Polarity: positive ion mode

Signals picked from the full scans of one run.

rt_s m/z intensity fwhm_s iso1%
5 186.959 4.9e1 8 -
9 130.971 5.6e1 6 -
10 117.935 3.2e1 9 -
12 135.948 3.0e1 10 -
18 118.944 3.6e1 34 -
20 186.959 3.8e1 9 -
29 143.960 4.6e1 25 -
36 135.949 3.0e1 17 -
39 117.936 3.3e1 19 -
40 118.946 3.7e1 4 -
41 112.112 4.1e1 3 -
41 145.932 3.8e1 15 -
41 129.140 5.0e1 5 -
43 382.930 8.0e1 3 -
43 183.968 7.4e1 3 -
43 123.043 5.9e1 4 -
43 129.024 4.2e1 4 -
43 270.950 4.0e1 3 -
43 130.018 3.7e1 4 -
43 383.932 3.6e1 3 -
43 105.967 3.0e1 3 -
43 224.993 1.1e2 3 -
43 202.973 9.3e1 3 -
43 100.025 8.0e1 4 -
43 263.938 7.5e1 3 -
43 201.976 6.8e1 3 -
43 214.915 6.4e1 4 17
43 410.923 5.9e1 3 -
43 426.896 5.2e1 3 -
43 312.917 4.7e1 3 -
43 151.954 4.5e1 4 -
43 639.892 4.3e1 3 -
43 411.923 4.1e1 3 -
43 415.875 3.2e1 3 -
43 110.269 3.0e1 3 -
43 300.895 2.9e1 3 -
44 198.944 1.1e2 4 21
44 125.989 9.1e1 4 -
44 133.000 3.5e1 5 -
44 156.016 3.2e1 3 -
44 240.917 3.1e1 3 -
46 209.011 1.1e2 3 -
50 854.567 9.7e1 2 -
50 131.057 8.5e1 3 -
50 139.916 7.9e1 2 -
51 104.358 8.9e1 2 -
51 554.877 6.2e1 3 -
51 104.403 6.0e1 2 -
51 105.113 1.0e2 4 -
51 120.068 3.2e1 5 -
52 214.059 9.9e1 3 -
53 442.964 3.0e1 3 -
53 605.022 6.2e1 4 -
53 263.089 6.1e1 3 -
53 405.011 3.9e1 3 -
54 301.040 4.4e1 3 -
55 191.104 4.6e1 2 -
56 145.051 1.1e2 3 -
56 586.210 9.7e1 2 -
56 784.229 8.8e1 2 -
56 489.195 7.8e1 2 -
56 348.077 6.8e1 3 -
56 157.015 5.4e1 7 -
56 773.096 5.0e1 2 -
56 115.039 4.8e1 5 -
56 225.017 4.6e1 3 -
56 289.092 4.4e1 3 -
56 129.020 3.7e1 4 -
56 203.150 3.5e1 3 -
56 235.089 2.9e1 3 -
56 820.084 9.4e1 3 -
56 184.030 8.3e1 2 -
56 163.062 8.2e1 3 -
56 463.995 8.1e1 2 -
56 1138.212 7.1e1 2 74
56 177.040 6.7e1 3 -
56 872.065 5.8e1 3 -
56 238.037 5.4e1 2 -
56 744.099 5.4e1 3 -
56 115.042 4.4e1 8 -
56 232.988 4.1e1 4 -
57 842.078 6.1e1 4 -
57 798.089 6.0e1 4 -
57 143.034 5.0e1 4 -
57 189.041 4.8e1 6 -
57 141.017 3.6e1 3 -
57 905.154 3.5e1 3 -
57 501.958 5.8e1 4 -
57 562.078 3.6e1 3 -
58 277.032 8.1e1 4 -
58 517.009 7.0e1 4 -
58 397.037 3.1e1 5 -
58 130.087 3.1e1 4 -
59 460.202 3.9e1 4 -
59 174.891 3.0e1 6 -
59 275.996 2.9e1 3 -
61 230.991 5.6e1 9 -
62 189.044 3.3e1 4 -
62 189.040 3.2e1 5 -
63 136.043 5.5e1 6 -
63 128.952 3.2e1 7 -
64 431.970 6.0e1 9 -
64 280.090 4.7e1 3 -
64 430.967 5.2e1 4 -
69 346.043 3.0e1 4 -
70 310.089 9.8e1 12 -
70 193.932 3.5e1 8 -
72 233.059 3.6e1 4 -
72 229.956 2.9e1 4 -
73 113.964 6.7e1 11 -
73 340.081 3.7e1 10 19
73 177.043 3.1e1 5 -
73 143.958 3.0e1 4 -
73 141.018 3.8e1 4 -
74 124.040 7.6e1 3 10
75 256.083 8.7e1 4 -
75 157.018 2.9e1 14 -
77 118.033 1.2e2 3 -
77 731.123 8.7e1 5 -
77 769.090 4.4e1 2 -
77 478.956 3.7e1 4 -
77 732.135 3.5e1 4 -
77 476.959 3.1e1 3 -
77 368.042 2.8e1 4 -
78 461.999 5.3e1 4 -
79 130.087 9.4e1 2 -
79 302.138 4.7e1 2 -
79 189.039 2.9e1 13 -
79 162.076 2.8e1 3 -
79 115.039 3.4e1 4 -
80 340.086 3.2e1 5 -
80 124.040 4.1e1 3 -
83 277.033 1.0e2 9 -
83 193.929 2.9e1 9 -
85 362.011 4.4e1 3 -
85 104.054 3.3e1 5 -
86 150.060 1.1e2 5 7
86 133.033 7.4e1 7 12
86 669.099 3.3e1 3 -
87 277.035 7.7e1 9 -
87 615.181 8.2e1 7 -
88 162.023 1.0e2 8 -
88 340.083 8.9e1 9 -
88 308.520 8.3e1 5 -
88 251.073 5.5e1 5 -
88 346.049 4.9e1 8 -
88 308.595 4.3e1 3 -
88 361.003 4.2e1 5 -
88 291.068 3.5e1 5 -
88 332.134 3.2e1 16 -
89 668.088 4.4e1 6 -
89 251.068 4.2e1 4 -
89 362.010 4.6e1 2 -
90 664.120 7.6e1 7 -
91 482.108 8.5e1 8 32
91 428.037 3.5e1 5 -
91 542.073 2.8e1 5 -
93 143.961 3.3e1 18 -
96 117.936 3.4e1 22 -
97 186.959 3.5e1 8 -
101 256.965 4.7e1 8 -
102 211.965 7.0e1 7 -
103 228.968 9.1e1 7 -
103 130.051 8.1e1 15 -
106 130.968 5.8e1 43 -
106 277.040 3.7e1 3 -
108 286.094 4.3e1 6 -
109 270.098 4.5e1 4 -
109 124.040 3.6e1 3 -
109 145.930 3.3e1 11 -
112 470.110 5.0e1 4 -
112 309.024 4.4e1 5 -
113 346.051 4.2e1 3 -
113 482.110 3.8e1 4 -
113 308.084 1.1e2 4 -
113 355.076 8.7e1 5 -
113 312.133 8.2e1 3 -
113 538.131 5.4e1 4 -
113 298.564 4.1e1 4 -
113 666.077 3.9e1 3 -
113 275.566 3.5e1 3 -
114 130.049 6.1e1 2 -
114 275.563 3.3e1 3 -
118 241.154 3.5e1 6 -
121 138.093 7.4e1 4 -
121 473.215 6.2e1 4 -
122 143.034 2.9e1 5 -
123 130.010 3.5e1 15 -
126 307.083 4.5e1 2 -
126 345.127 5.9e1 3 -
128 102.014 3.6e1 30 -
130 229.153 3.1e1 3 -
130 186.958 6.1e1 32 -
131 342.141 7.9e1 3 -
132 286.093 6.1e1 4 -
134 130.008 3.9e1 17 -
134 182.973 2.9e1 5 -
135 102.017 3.0e1 10 -
138 323.066 3.0e1 3 -
141 286.139 3.5e1 6 -
142 386.132 4.8e1 2 -
142 224.079 4.1e1 3 -
142 146.062 8.9e1 3 -
143 403.122 5.7e1 2 -
144 191.036 3.9e1 3 -
145 141.960 1.0e2 58 -
145 508.147 3.4e1 2 -
146 164.070 1.0e2 3 -
147 130.968 9.1e1 78 -
147 102.015 3.8e1 7 -
147 125.023 4.4e1 2 -
147 357.997 3.9e1 3 -
148 138.055 7.4e1 3 -
152 127.039 8.5e1 3 -
152 750.053 3.9e1 3 -
152 109.029 3.0e1 2 -
152 223.056 4.7e1 3 -
153 328.090 1.0e2 2 -
153 432.005 7.8e1 4 -
153 118.032 7.8e1 3 -
153 148.027 6.0e1 3 -
153 463.964 5.6e1 3 -
153 460.958 5.4e1 3 -
153 382.010 4.0e1 3 -
154 121.085 5.9e1 3 -
154 485.214 7.1e1 3 -
154 131.049 3.0e1 3 -
156 358.089 5.4e1 6 -
159 384.114 9.7e1 3 -
159 342.119 4.3e1 3 -
160 127.040 3.4e1 4 -
160 344.104 2.9e1 3 -
165 125.024 1.2e2 4 -
165 282.983 4.0e1 5 -
166 102.014 4.4e1 24 -
169 240.090 6.7e1 3 -
169 424.113 3.8e1 3 -
169 174.973 3.4e1 4 -
169 504.070 3.0e1 4 -
170 170.100 6.4e1 3 -
170 367.124 4.8e1 4 -
171 414.027 3.7e1 2 -
171 199.061 2.9e1 2 -
173 158.004 9.5e1 72 -
174 128.952 7.8e1 99 -
174 319.131 4.3e1 3 -
175 193.148 5.6e1 3 -
176 154.987 2.9e1 5 -
179 284.993 5.0e1 3 -
185 180.051 5.1e1 3 -
186 268.106 3.4e1 4 -
187 111.020 4.6e1 63 -
188 392.151 8.5e1 4 -
192 339.988 6.1e1 2 -
192 155.034 5.7e1 3 -
192 626.055 4.3e1 3 -
192 413.142 6.5e1 2 -
192 382.023 4.2e1 3 -
192 281.102 2.8e1 3 -
194 111.022 3.9e1 6 -
197 130.009 5.0e1 45 -
197 158.004 9.5e1 17 -
198 130.967 7.9e1 7 -
198 102.014 4.3e1 13 -
199 438.126 9.9e1 3 -
199 234.038 3.4e1 4 -
200 234.098 1.1e2 4 -
200 1025.193 6.0e1 3 -
200 748.158 5.9e1 3 -
200 846.118 5.0e1 3 -
200 573.164 4.7e1 3 -
200 576.210 4.2e1 3 -
200 1039.166 3.7e1 4 -
200 308.032 3.4e1 3 -
200 695.238 1.1e2 2 -
200 136.112 8.4e1 4 -
200 749.170 6.9e1 4 -
200 436.144 6.4e1 5 -
200 518.085 6.2e1 3 -
200 414.656 6.1e1 2 -
200 452.114 5.9e1 3 -
200 396.152 5.6e1 4 -
200 615.290 5.2e1 4 -
200 306.028 4.8e1 7 -
200 1497.377 4.3e1 3 -
200 1005.265 3.8e1 3 -
200 1046.161 3.5e1 3 -
201 1355.346 9.7e1 2 -
201 753.092 7.7e1 3 -
201 1357.348 5.7e1 2 -
201 449.071 4.0e1 5 -
201 996.111 7.5e1 4 -
201 209.055 5.9e1 4 -
201 819.176 3.1e1 2 -
202 817.174 1.1e2 3 -
202 393.073 4.9e1 4 -
202 367.099 3.0e1 3 -
202 469.084 2.9e1 3 -
202 422.025 1.1e2 3 35
205 225.076 7.1e1 2 -
205 404.159 2.9e1 2 -
208 148.081 3.6e1 3 -
210 414.166 3.2e1 5 -
212 369.119 5.1e1 7 -
212 102.015 4.8e1 28 -
213 128.952 7.1e1 28 -
213 757.229 6.6e1 2 -
214 130.011 5.0e1 8 -
214 279.137 4.5e1 3 -
215 158.004 1.0e2 29 -
215 186.959 7.1e1 14 -
217 277.166 9.6e1 3 18
218 110.019 2.9e1 24 -
218 186.956 7.1e1 13 -
219 154.986 3.2e1 4 -
221 369.121 8.3e1 3 -
224 141.961 9.1e1 39 -
224 649.082 3.9e1 3 -
224 440.150 9.7e1 3 -
225 422.138 6.9e1 3 -
225 154.996 3.2e1 4 -
227 111.979 2.8e1 9 -
229 797.216 7.4e1 3 47
229 420.171 5.8e1 2 -
230 175.041 1.1e2 3 16
230 378.028 8.8e1 2 -
230 773.251 7.6e1 2 -
230 993.267 7.0e1 2 65
230 174.971 6.4e1 4 -
230 233.089 5.7e1 3 -
230 482.057 5.6e1 3 -
230 801.708 5.5e1 3 -
230 1212.287 4.3e1 2 -
230 459.063 4.1e1 3 -
230 603.104 3.8e1 3 -
230 1061.263 3.7e1 3 -
230 599.664 3.0e1 3 -
230 449.056 3.0e1 2 -
230 145.053 2.9e1 4 -
230 796.250 8.7e1 3 -
230 418.171 8.0e1 2 -
230 325.112 7.9e1 3 -
230 369.120 6.2e1 3 36
230 373.120 5.8e1 4 -
230 432.191 4.2e1 3 -
232 385.115 4.2e1 5 -
232 479.086 6.2e1 2 -
232 382.104 6.0e1 4 -
232 595.172 5.5e1 3 -
232 403.116 5.3e1 5 -
232 431.115 5.0e1 4 -
232 269.062 4.9e1 4 -
232 1010.074 4.5e1 3 -
232 453.047 4.1e1 3 -
232 308.111 3.7e1 4 -
232 879.206 3.5e1 2 -
233 423.083 7.2e1 2 -
233 269.057 4.2e1 3 -
233 380.105 4.2e1 3 -
233 381.113 4.2e1 4 -
233 531.993 3.5e1 4 -
233 177.080 3.2e1 4 -
233 536.999 2.9e1 3 -
234 209.155 5.8e1 4 -
234 216.139 4.8e1 3 -
234 175.115 3.3e1 4 -
235 158.002 8.5e1 5 -
237 741.237 6.1e1 4 -
238 373.122 3.9e1 7 -
238 320.021 3.9e1 4 -
238 386.123 1.1e2 3 -
238 635.163 7.0e1 2 -
238 796.238 5.2e1 2 -
238 369.118 3.6e1 2 -
238 438.043 2.8e1 2 -
239 432.186 7.0e1 3 -
239 338.008 4.6e1 3 -
239 174.969 3.5e1 4 -
239 154.986 3.5e1 4 -
240 538.194 1.0e2 4 45
240 387.205 9.5e1 2 -
240 189.128 4.4e1 3 -
240 149.098 3.3e1 2 -
241 409.188 5.1e1 3 -
242 355.119 3.1e1 5 -
246 757.227 5.3e1 4 -
247 143.041 2.8e1 24 -
250 154.991 4.3e1 5 -
250 111.984 3.4e1 10 -
251 326.063 3.3e1 4 -
252 484.184 9.9e1 4 -
252 325.056 3.6e1 4 -
253 476.303 4.7e1 3 -
255 648.084 9.2e1 4 59
255 325.047 3.6e1 4 -
256 487.036 5.0e1 3 -
256 162.056 7.9e1 3 -
256 127.041 5.0e1 4 -
256 231.052 4.6e1 3 -
256 376.054 3.9e1 2 -
